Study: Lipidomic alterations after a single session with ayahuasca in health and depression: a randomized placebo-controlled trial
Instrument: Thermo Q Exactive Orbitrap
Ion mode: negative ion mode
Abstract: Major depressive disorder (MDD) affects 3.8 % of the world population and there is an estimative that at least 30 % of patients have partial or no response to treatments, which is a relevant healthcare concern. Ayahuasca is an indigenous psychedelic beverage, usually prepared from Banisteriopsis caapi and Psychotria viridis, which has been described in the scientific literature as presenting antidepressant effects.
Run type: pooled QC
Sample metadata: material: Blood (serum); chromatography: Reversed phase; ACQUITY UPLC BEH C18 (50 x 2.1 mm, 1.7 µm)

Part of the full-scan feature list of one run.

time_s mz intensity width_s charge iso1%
364 217.0900 1.1e5 6 - -
364 412.9505 9.6e4 52 - -
365 123.0564 7.5e4 24 - -
365 479.3229 6.4e4 8 - -
365 202.0293 2.3e5 6 - -
365 216.9850 6.7e4 21 - -
365 218.9633 6.6e4 17 - -
366 309.2800 2.0e5 7 1 29
366 217.1081 6.9e4 19 - -
366 332.8837 6.7e4 5 - -
367 480.3091 1.4e5 5 - -
367 375.1661 8.6e4 15 - -
367 136.8631 8.6e4 95 - -
367 407.2653 6.7e4 20 - -
367 117.0558 9.5e4 140 - -
367 391.3158 8.5e4 31 - -
368 217.0204 7.9e4 10 - -
368 619.3003 7.3e4 7 - -
368 147.0133 6.9e4 114 - -
368 492.2460 6.7e4 7 - -
369 227.0925 9.3e4 10 - -
369 142.0120 9.1e4 19 - -
369 149.0094 8.0e4 33 - -
369 345.1555 7.3e4 21 - -
369 142.9098 7.0e4 31 - -
370 139.0231 8.6e4 46 - -
370 331.1763 8.5e4 27 - -
370 550.8395 6.6e4 19 - -
370 141.0117 2.5e5 16 - -
370 217.0873 1.5e5 45 - -
370 161.0454 1.1e5 6 - -
370 154.0146 1.0e5 46 - -
370 428.9149 8.2e4 9 - -
370 230.0282 7.1e4 11 - -
370 319.0338 6.7e4 7 - -
370 131.0349 6.7e4 7 - -
370 508.3564 6.5e4 9 - -
371 125.9001 1.1e5 21 - -
371 171.0663 8.2e4 85 - -
372 194.9280 1.1e5 41 - -
372 591.2797 8.6e4 33 - -
372 415.2337 7.7e4 30 - -
372 522.2386 7.4e4 12 - -
373 817.5787 7.5e4 7 - -
373 165.0556 7.4e4 8 - -
373 231.0873 7.2e4 44 - -
373 183.0332 6.5e4 6 - -
373 229.0446 7.8e4 20 - -
373 173.0455 7.5e4 75 - -
374 209.0672 7.2e4 12 - -
375 604.3620 9.3e4 13 - -
375 301.1657 7.8e4 19 - -
375 412.8737 7.7e4 23 - -
375 431.2282 7.5e4 6 - -
375 301.1292 7.5e4 6 - -
376 259.1188 6.8e4 35 - -
376 182.0458 6.6e4 9 - -
377 255.9605 8.0e4 27 - -
377 343.1760 7.2e4 31 - -
377 125.0431 7.1e4 14 - -
378 442.8667 1.0e5 15 - -
378 336.8938 8.5e4 85 - -
378 298.1564 6.5e4 21 - -
379 141.0115 2.7e5 16 - -
379 216.9889 1.4e5 103 - -
379 140.9719 1.3e5 25 - -
379 229.1443 8.3e4 61 - -
379 140.9863 8.1e4 18 - -
379 285.2075 8.0e4 20 - -
379 550.8398 7.6e4 10 - -
379 469.3116 7.3e4 30 - -
379 165.0408 7.3e4 41 - -
379 253.1444 8.4e4 21 - -
379 197.0822 6.6e4 18 - -
380 403.3066 2.1e5 6 - -
380 303.1449 7.2e4 10 - -
380 167.0713 6.9e4 18 - -
380 424.8563 6.5e4 9 - -
381 146.9719 1.1e5 9 - -
381 311.2959 6.4e4 9 - -
382 141.0244 1.0e5 12 - -
382 188.9718 6.8e4 29 - -
382 352.9488 6.5e4 18 - -
382 512.8382 6.4e4 21 - -
382 186.1136 1.0e5 127 - -
382 290.9060 1.0e5 13 - -
382 375.2935 8.4e4 49 - -
382 445.2434 6.4e4 17 - -
383 157.9941 7.3e4 24 - -
383 139.0231 7.1e4 15 - -
384 465.3421 1.6e5 26 - -
384 469.8852 1.4e5 56 - -
384 358.9506 7.0e4 5 - -
385 141.0115 2.7e5 24 - -
385 146.9598 1.2e5 34 - -
385 375.1660 7.4e4 28 - -
385 372.8655 6.8e4 15 - -
385 344.9989 1.0e5 119 - -
385 361.1869 8.7e4 7 - -
385 403.2337 7.4e4 8 - -
386 216.9171 1.4e5 26 - -
386 407.2653 7.5e4 21 - -
386 125.0431 6.9e4 13 - -
386 245.1031 6.8e4 20 - -
387 146.9717 1.2e5 6 - -
387 257.1031 9.3e4 83 - -
387 838.5600 8.9e4 57 - -
387 378.9850 6.9e4 35 - -
387 343.1762 6.8e4 13 - -
387 216.9887 1.3e5 12 - -
387 356.9770 8.2e4 36 - -
387 479.3236 7.9e4 7 - -
388 259.1189 8.5e4 18 - -
388 299.1498 8.1e4 23 - -
389 391.3058 7.4e4 17 - -
390 230.0281 9.4e4 26 - -
390 237.9506 6.9e4 14 - -
390 219.9992 7.6e4 31 - -
390 259.1552 7.1e4 53 - -
391 146.9185 7.2e4 57 - -
391 345.1555 6.7e4 15 - -
392 233.9785 8.1e4 21 - -
392 290.9059 7.5e4 8 - -
393 234.9286 7.5e4 64 - -
393 333.1557 6.4e4 12 - -
393 276.9314 9.6e4 39 - -
393 371.1706 7.7e4 24 - -
393 843.5945 7.6e4 19 - -
395 580.3617 1.1e5 12 - -
395 217.0207 7.0e4 30 - -
396 137.0608 7.1e4 7 - -
396 136.0166 6.6e4 9 - -
396 125.9002 1.1e5 29 - -
396 206.9804 8.3e4 15 - -
396 226.1450 8.0e4 28 - -
396 225.1495 7.7e4 10 - -
396 172.1061 6.6e4 34 - -
397 245.1031 9.1e4 32 - -
397 352.9487 8.4e4 12 - -
397 361.1868 7.3e4 18 - -
398 271.2281 1.0e5 72 - -
398 183.0047 9.7e4 27 - -
399 155.1077 9.8e4 86 - -
399 127.9965 7.1e4 7 - -
399 376.8915 7.0e4 5 - -
399 311.2955 1.3e5 8 - -
399 229.0446 8.7e4 50 - -
399 249.1496 7.1e4 10 - -
401 364.9281 8.8e4 116 - -
401 213.1135 6.5e4 35 - -
401 141.0116 2.5e5 18 - -
402 424.8561 7.6e4 4 - -
402 406.9361 7.6e4 32 - -
402 185.0278 7.5e4 9 - -
403 572.8054 9.7e4 12 - -
403 231.0873 7.2e4 10 - -
403 131.0614 7.0e4 25 - -
404 216.9191 1.4e5 47 - -
404 146.9598 1.3e5 8 - -
404 141.0243 1.2e5 85 - -
404 140.9724 1.2e5 20 - -
404 215.1652 7.5e4 38 - -
404 216.9853 6.8e4 11 - -
404 136.9361 6.4e4 6 - -
404 217.0860 9.4e4 5 - -
404 142.0121 9.2e4 64 - -
404 216.9154 8.5e4 8 - -
404 259.1189 7.0e4 7 - -
405 149.0607 1.0e5 124 - -
405 539.3454 6.9e4 16 - -
405 391.3055 6.4e4 7 - -
406 457.9983 8.9e4 82 - -
406 192.1395 6.4e4 12 - -
407 140.9129 1.1e5 149 - -
407 418.9131 7.6e4 30 - -
407 357.1919 9.8e4 80 - -
407 176.9810 7.4e4 25 - -
408 146.9717 1.2e5 36 - -
408 216.9889 1.2e5 30 - -
408 614.9844 8.9e4 7 - -
408 343.1761 8.4e4 25 - -
408 178.1237 8.3e4 12 - -
408 227.0925 7.3e4 41 - -
408 412.8739 6.9e4 18 - -
409 141.0116 2.6e5 20 - -
409 331.1763 6.9e4 21 - -
410 424.8563 7.6e4 10 - -
410 387.0257 1.8e5 4 - -
410 465.3421 1.6e5 8 - -
410 318.0368 7.5e4 4 - -
410 149.0095 7.1e4 10 - -
410 229.1079 7.1e4 41 - -
410 415.2336 7.0e4 32 - -
411 146.9598 1.2e5 16 - -
411 259.1188 7.3e4 28 - -
411 188.9719 6.8e4 5 - -
412 290.9061 6.9e4 18 - -
412 315.1810 6.8e4 9 - -
413 209.9690 4.0e5 151 - -
413 153.0386 7.1e4 10 - -
413 230.0281 6.9e4 15 - -
413 654.8079 6.8e4 6 - -
413 313.2384 6.5e4 4 - -
415 141.0113 2.4e5 22 - -
415 257.1761 7.6e4 13 - -
415 276.9430 1.2e5 70 - -
415 423.3843 9.1e4 112 - -
415 216.9156 8.4e4 6 - -
415 221.8003 6.8e4 9 - -
415 261.1343 6.7e4 10 - -
416 286.9508 7.4e4 12 - -
417 430.8354 1.1e5 17 - -
417 125.0431 9.1e4 43 - -
417 492.2468 8.2e4 21 - -
417 345.1554 6.6e4 15 - -
417 197.1184 6.5e4 4 - -
418 217.0895 1.4e5 41 - -
418 169.0170 7.4e4 19 - -
418 508.8129 7.3e4 9 - -
418 403.1973 6.5e4 20 - -
418 508.3567 6.7e4 12 - -
419 139.0230 9.6e4 30 - -
419 327.2541 8.4e4 36 - -
419 375.1662 6.9e4 10 - -
420 140.9734 1.1e5 10 - -
420 530.3018 1.1e5 13 - -
420 543.2297 8.8e4 16 - -
420 591.2800 8.5e4 10 - -
420 337.2361 8.4e4 40 - -
420 407.2654 8.3e4 21 - -
420 320.9969 7.8e4 7 - -
420 371.1706 7.0e4 29 - -
421 540.3276 1.9e5 10 - -
421 331.1762 7.7e4 15 - -
421 116.0798 7.2e4 6 - -
421 389.1819 7.1e4 43 - -
421 183.0330 6.5e4 16 - -
421 636.3494 3.7e5 12 1 30
421 303.1451 7.3e4 11 - -
421 334.9928 6.7e4 8 - -
421 361.1870 6.6e4 27 - -
422 480.3099 1.3e5 10 - -
422 141.0619 1.1e5 21 - -
422 712.3356 8.5e4 12 - -
422 218.9633 8.0e4 36 - -
422 142.9098 7.1e4 25 - -
423 118.0411 9.0e4 62 - -
423 287.0446 7.4e4 19 - -
423 223.7983 7.2e4 37 - -
423 352.9490 6.8e4 9 - -
423 479.3229 6.5e4 7 - -
424 356.9770 1.1e5 21 - -
424 188.9719 7.5e4 13 - -
424 169.0170 7.4e4 16 - -
424 469.3117 6.9e4 5 - -
424 298.1564 6.7e4 8 - -
425 357.1919 8.9e4 20 - -
425 251.1481 7.4e4 5 - -
425 211.0978 6.8e4 9 - -
426 393.2779 2.1e5 7 1 32
426 213.1135 6.4e4 36 - -
427 175.0975 9.2e4 50 - -
427 403.3067 8.9e4 6 - -
427 123.0564 7.2e4 24 - -
427 316.9247 7.0e4 15 - -
427 127.0764 7.0e4 38 - -
427 300.2627 7.0e4 16 - -
427 291.0076 6.7e4 7 - -
427 418.9133 6.6e4 11 - -
427 189.0074 6.4e4 11 - -
427 619.3003 8.9e4 57 - -
427 347.8781 8.3e4 31 - -
428 217.1081 9.5e4 72 - -
428 211.9313 7.8e4 64 - -
428 286.9513 6.7e4 3 - -
428 131.0614 6.7e4 9 - -
428 289.1294 6.4e4 16 - -
429 243.1601 9.3e4 215 - -
429 508.3569 9.1e4 4 - -
429 522.2386 6.8e4 38 - -
430 227.1290 1.1e5 17 - -
430 375.2936 7.4e4 10 - -
430 227.0925 6.6e4 13 - -
431 172.1060 7.9e4 21 - -
432 246.9942 9.1e4 97 - -
432 280.2365 9.0e4 17 - -
433 467.2861 1.4e5 19 - -
433 146.9599 9.6e4 3 - -
433 325.3114 6.5e4 6 - -
433 141.0114 2.4e5 7 - -
433 301.1293 6.7e4 7 - -
433 193.0870 6.6e4 12 - -
433 315.1811 6.6e4 5 - -
434 216.9885 1.1e5 7 - -
434 347.8782 7.6e4 19 - -
434 376.8916 6.7e4 8 - -
435 251.1483 7.3e4 10 - -
435 249.1496 6.9e4 10 - -
435 146.9721 1.3e5 23 - -
435 141.0613 1.2e5 19 - -
435 217.0873 1.2e5 34 - -
435 122.0248 7.8e4 19 - -
435 171.0663 7.7e4 25 - -
436 662.3645 8.7e4 9 - -
436 219.9992 8.0e4 9 - -
436 233.9786 7.5e4 25 - -
436 283.1916 7.3e4 39 - -
436 378.9851 6.6e4 16 - -
437 123.0564 7.1e4 14 - -
437 522.2387 6.9e4 9 - -
437 341.1961 6.6e4 5 - -
438 387.2025 1.1e5 28 - -
438 301.0107 8.4e4 56 - -
438 136.8630 9.5e4 76 - -
438 230.0281 8.5e4 12 - -
438 127.9965 7.8e4 16 - -
438 167.0713 6.9e4 22 - -
438 508.3569 6.9e4 10 - -
438 206.9805 6.4e4 13 - -
439 344.9987 6.6e4 10 - -
439 146.9184 6.5e4 28 - -
440 216.9889 1.1e5 36 - -
440 372.8657 9.8e4 48 - -
440 301.0776 8.1e4 33 - -
440 231.0873 7.5e4 7 - -
440 490.8730 7.3e4 7 - -
440 139.0230 7.1e4 12 - -
441 375.1661 1.1e5 22 - -
441 351.2207 8.2e4 22 - -
441 111.0200 7.9e4 77 - -
441 225.1496 7.6e4 12 - -
441 141.0261 7.1e4 27 - -
441 257.2397 6.6e4 12 - -
441 371.1704 6.4e4 6 - -
441 614.9843 9.1e4 26 - -
441 267.2330 8.4e4 19 - -
441 192.1394 7.7e4 5 - -
442 130.9922 1.6e5 120 - -
442 457.9981 8.8e4 16 - -
442 139.0764 7.1e4 5 - -
444 412.9505 1.0e5 37 - -
444 424.8565 9.1e4 16 - -
444 539.3460 7.6e4 33 - -
444 154.0146 9.0e4 16 - -
444 375.2936 7.8e4 19 - -
444 136.0167 6.7e4 6 - -
445 216.9163 1.2e5 33 - -
445 140.9736 1.1e5 16 - -
445 161.0455 7.9e4 22 - -
445 369.3011 6.9e4 10 - -
446 520.2815 3.4e5 8 - -
446 445.2580 1.5e5 7 - -
446 381.0327 8.2e4 16 - -
446 315.1810 6.5e4 14 - -
447 355.0107 1.6e5 8 - -
447 117.0558 9.3e4 70 - -
447 271.1916 6.6e4 9 - -
447 250.9815 4.3e5 368 - -
447 420.2968 2.4e5 7 1 36
447 252.9787 2.0e5 15 - -
447 125.9000 1.2e5 8 - -
447 282.9712 1.1e5 41 - -
447 442.9798 1.1e5 15 - -
447 417.5492 9.8e4 7 - -
447 303.1451 9.4e4 4 - -
447 234.9758 8.3e4 38 - -
447 400.3066 8.2e4 4 - -
447 229.0447 7.7e4 23 - -
447 354.0137 7.7e4 13 - -
447 182.9887 6.4e4 30 - -
448 185.0277 8.0e4 10 - -
448 371.2077 7.7e4 12 - -
448 290.9059 7.4e4 25 - -
449 237.9504 1.1e5 20 - -
449 194.9280 1.0e5 24 - -
449 389.1820 8.9e4 12 - -
449 155.0051 8.0e4 5 - -
449 316.9249 7.6e4 5 - -
449 391.3158 7.4e4 5 - -
449 336.9520 6.7e4 24 - -
449 211.9313 6.5e4 4 - -
450 330.9470 8.3e4 36 - -
450 116.0798 8.9e4 9 - -
450 186.1136 8.7e4 35 - -
450 229.1443 8.3e4 64 - -
450 461.2397 7.7e4 8 - -
450 283.1916 7.5e4 7 - -
450 149.0094 7.0e4 16 - -
450 249.1496 6.6e4 7 - -
451 591.2801 2.8e5 4 - -
451 541.3232 2.5e5 9 - -
451 134.8651 2.4e5 11 - -
451 513.3026 2.3e5 3 - -
451 465.2728 2.0e5 107 - -
451 620.2995 9.5e4 7 - -
451 331.1763 9.5e4 10 - -
451 407.2656 8.7e4 22 - -
451 146.9702 8.3e4 11 - -
452 276.9313 8.5e4 8 - -
452 127.9966 8.3e4 4 - -
